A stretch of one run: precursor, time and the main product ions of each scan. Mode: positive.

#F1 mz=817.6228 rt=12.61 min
146.9780 53
151.0891 43
158.9664 52
226.9131 49
226.9475 100
227.9539 53
243.9671 43
315.1621 43
352.8940 48
474.9470 47
515.8973 44
541.2515 44
633.4908 45
634.4955 59
676.4930 48
697.1129 51
755.5942 48
815.7114 57

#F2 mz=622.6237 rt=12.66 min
132.9857 31
158.9632 22
179.0663 26
217.0835 23
218.9160 47
226.9499 100
294.9396 25
311.2908 73
315.1086 23
338.3448 27
358.3696 22
375.2783 23
393.2983 23
410.8413 22
412.8878 27
430.9102 22
612.6929 22
620.4058 22

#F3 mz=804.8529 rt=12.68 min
226.9508 36
242.9272 34
362.9300 43
363.9373 28
367.3221 22
410.3819 21
420.9002 27
430.9098 100
513.9648 26
638.8275 24
655.8455 21
667.5771 28
697.2222 27
698.8827 25
702.7527 21
802.5539 26
802.6497 24
802.6979 25

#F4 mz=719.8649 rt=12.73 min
158.9681 23
174.9409 37
184.0778 21
184.0967 26
226.9478 100
248.9720 22
251.1295 22
266.2561 22
294.9373 24
315.2285 23
325.2754 24
339.2892 35
362.9312 21
381.1381 24
430.9153 32
477.3547 31
518.2028 22
607.3822 23

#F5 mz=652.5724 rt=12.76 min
115.0796 75
132.9880 85
175.9526 69
226.9561 66
226.9772 100
243.9388 98
279.1935 71
283.2828 80
298.9221 86
367.3411 68
379.9123 75
453.2621 68
500.4640 69
500.4969 76
616.8995 81
617.8633 80
632.5489 69
649.5901 86

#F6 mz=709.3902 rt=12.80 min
158.9635 73
202.0196 67
242.9183 85
291.7890 67
331.1867 61
341.2044 63
345.1653 93
361.2754 63
371.0604 73
434.2678 60
510.5895 61
511.5608 69
557.5248 75
573.5080 70
575.3433 85
643.6336 61
653.6075 67
707.5975 100

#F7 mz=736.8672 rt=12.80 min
133.9948 24
141.8873 20
178.0275 22
226.9510 100
253.0755 25
277.1772 22
325.1659 27
362.9221 41
366.3362 19
375.2868 24
380.2505 30
462.0410 19
469.9324 22
479.9190 21
598.5585 18
672.6356 21
679.4556 22
711.2528 22

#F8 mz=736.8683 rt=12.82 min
151.0227 57
158.1041 52
158.9630 57
226.9510 84
227.9834 49
292.2267 54
362.2694 51
367.9740 54
379.2882 49
430.9159 100
486.2828 54
498.8943 56
558.8639 59
566.9015 57
634.8668 63
666.4877 64
674.6098 52
733.3807 56

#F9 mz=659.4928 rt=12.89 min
124.9817 25
134.9984 27
140.0455 29
226.9496 34
302.3269 27
311.2962 100
311.3398 34
312.3027 28
320.8625 27
394.3260 28
430.9295 26
519.5052 34
591.4869 78
592.4962 52
599.5038 25
656.6434 29
657.3564 28
657.5800 42

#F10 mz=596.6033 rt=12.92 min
172.0361 19
226.9498 60
280.9916 18
291.1473 22
297.2900 20
311.2985 38
313.3148 30
313.3394 23
340.3563 19
354.9110 20
362.9238 29
371.7581 19
381.2946 21
417.3139 19
461.0284 22
509.3275 17
532.3535 19
596.5956 100

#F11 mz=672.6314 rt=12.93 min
123.0413 19
191.0293 19
226.9529 100
265.9583 20
294.9327 35
321.2363 22
362.9208 32
369.2007 18
400.9449 16
418.2611 18
430.9113 18
434.2383 23
498.9073 17
520.5085 38
592.8401 22
669.5432 18
669.6522 18
672.6240 46

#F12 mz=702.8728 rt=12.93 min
158.9633 9
226.9510 100
227.9534 9
228.9558 5
294.9367 13
362.9253 45
364.9279 6
430.9163 18

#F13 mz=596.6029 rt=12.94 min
128.9504 27
158.9628 36
197.9803 21
226.9502 71
241.1236 21
245.2052 23
249.0070 34
291.1573 19
294.9435 23
312.2903 26
312.3249 31
328.8524 23
330.3618 20
362.9302 20
370.9070 22
465.2657 22
531.4954 25
596.5983 100

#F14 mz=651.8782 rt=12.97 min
139.0818 22
158.9618 39
213.0352 22
226.9492 100
231.0602 28
242.9262 41
243.9380 56
265.2739 24
311.2908 49
325.0543 23
368.3484 23
376.2154 23
378.1545 27
382.8840 24
420.8897 23
524.8576 32
626.8347 22
649.5714 48

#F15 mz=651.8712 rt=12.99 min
158.9608 27
226.9518 100
242.9172 24
243.9418 49
257.0745 31
265.2701 25
311.9217 31
329.2273 27
358.1289 29
367.2842 24
381.0688 31
381.1386 23
410.1888 27
430.9129 23
559.5467 24
646.8460 28
649.4487 24
649.5754 44

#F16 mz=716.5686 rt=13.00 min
159.8146 49
198.9721 44
226.9558 95
240.9968 53
242.9267 87
253.2872 45
326.2747 100
326.3070 44
338.2748 43
339.2894 73
362.9297 51
366.9184 42
378.8937 48
430.8705 50
430.9132 50
574.4984 50
690.9451 43
714.5019 52

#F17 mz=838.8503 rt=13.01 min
128.9616 11
158.9615 11
226.9508 88
294.9384 28
295.9416 13
362.9245 100
430.9125 98
431.9190 42
494.2370 15
498.9030 51
499.9013 13
566.8923 30
566.9673 11
634.8799 14
702.8610 10
758.5326 10
836.7184 13
838.8530 12

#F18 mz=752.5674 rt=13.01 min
121.1030 27
131.0916 26
226.9536 34
268.9603 27
273.2603 26
351.7179 28
361.2733 100
365.3029 33
375.2888 81
393.3224 28
465.2011 26
611.5380 31
612.5394 34
707.4883 38
709.3800 59
710.1758 26
710.3853 32
711.3793 35

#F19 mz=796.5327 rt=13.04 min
158.9642 81
167.9823 35
168.0803 41
169.0874 34
184.0707 65
226.9485 100
226.9749 34
283.2526 43
362.9238 42
362.9626 37
369.2074 35
466.2305 34
478.9161 34
498.9033 53
518.8278 40
522.0903 35
711.6277 34
796.5251 81

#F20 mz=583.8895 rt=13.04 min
97.0302 26
145.0961 16
158.9618 23
228.9515 19
237.0696 24
242.0041 24
242.9239 100
243.9447 19
243.9729 18
270.2859 24
272.3137 22
283.2596 51
305.1472 18
311.2937 44
362.9284 34
465.2113 21
521.3952 17
581.3735 17

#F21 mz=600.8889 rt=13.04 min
132.9879 15
158.9646 15
217.0541 16
226.9522 54
226.9815 21
241.2034 23
279.9816 16
294.9326 19
305.1716 15
362.9226 100
362.9891 15
430.9144 44
465.2178 14
502.8972 18
571.3176 15
596.5732 14
597.9294 15
599.3845 16

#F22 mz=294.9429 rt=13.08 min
58.9362 6
90.9772 100
125.1299 39
147.0911 54
158.9638 53
180.9899 47
199.8758 24

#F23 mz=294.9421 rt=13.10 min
90.9777 100
146.0560 45
158.9632 27
174.1263 35
214.0518 38

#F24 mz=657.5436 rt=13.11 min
140.0450 61
146.9805 43
158.9604 76
161.1422 43
226.9512 100
230.9270 42
272.8950 40
294.9381 61
298.9082 62
312.2953 41
448.3086 40
485.3666 45
500.4802 53
502.8806 56
503.9048 43
518.4935 50
519.4999 56
610.8627 43

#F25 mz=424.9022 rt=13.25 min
136.9273 40
154.9407 52
193.9899 40
214.9180 38
220.9349 100
224.0960 37
230.8967 39
238.9383 37
240.9100 47
261.1337 38
265.1020 37
278.1243 48
288.1811 50
288.9229 63
294.8199 37
304.7478 47
386.2887 42
419.2531 41

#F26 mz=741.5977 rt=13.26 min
66.9416 9
95.0421 9
145.0817 9
184.0727 100
185.0749 24
226.9494 9
283.9660 9
455.7213 10
556.5154 9
582.4795 9
598.5128 9
600.5488 11
603.5337 16
604.7838 14
622.7920 9
658.5679 9
695.4912 12
699.0084 10

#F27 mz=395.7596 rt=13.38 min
215.0368 68
230.9269 58
253.2330 69
264.2631 100
275.0941 64
309.8766 63
317.0886 63
325.1973 64
330.2236 59
334.9353 58
335.8788 60
340.3974 63
343.1904 59
352.8259 62
354.8874 85
357.2481 83
361.2004 99
387.2783 65

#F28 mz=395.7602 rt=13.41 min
127.0148 64
185.9850 57
193.9870 100
194.2003 71
250.1752 63
267.1622 60
275.9293 65
282.8542 59
304.2132 66
318.3932 78
329.8694 64
340.8617 67
343.1920 81
361.2062 82
365.8593 84
378.2776 60
384.3676 61
393.3136 64

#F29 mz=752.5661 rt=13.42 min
119.8801 14
163.1454 18
184.0694 100
185.0721 16
186.0773 17
360.1561 14
361.2702 23
362.1708 15
362.2798 22
365.1368 17
366.3045 17
375.2802 19
379.2686 16
479.3250 17
568.5062 15
611.7621 14
635.7037 17
737.8901 20

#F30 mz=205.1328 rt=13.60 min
79.9442 15
104.9579 22
105.9424 24
120.9475 32
138.9616 28
147.0867 29
156.9754 100
160.9101 6
164.9441 26
176.9301 36
178.0350 9
184.9505 8
184.9743 27
195.0496 20
202.9758 34

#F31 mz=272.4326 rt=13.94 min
128.9479 51
142.9717 30
173.0128 31
178.9146 36
198.9243 31
204.9528 26
211.9797 26
212.9377 45
213.0031 27
214.9200 30
216.9383 27
232.9293 54
233.9868 33
234.9508 100
250.9406 30
256.2713 30
258.9336 31
261.9122 37

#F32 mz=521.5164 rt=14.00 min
320.8970 31
351.2849 26
370.8872 26
385.9138 28
407.1648 29
416.8499 30
424.0399 27
442.4823 100
451.4946 40
459.0010 42
473.9455 31
474.7859 36
474.8336 33
480.9686 31
486.8490 45
500.4863 36
507.5056 31
508.0031 28

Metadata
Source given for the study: Bryozoan and Tunicates
Acquired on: maXis
Study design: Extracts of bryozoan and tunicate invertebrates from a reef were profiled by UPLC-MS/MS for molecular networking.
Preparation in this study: Invertebrate extracts analysed by UPLC-MS/MS on a maXis instrument.
Method: UPLC-MS/MS, maXis
Material: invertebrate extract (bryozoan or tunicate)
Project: Moorea Reef Invertebrate Interactions UPLC MS/MS
Accession: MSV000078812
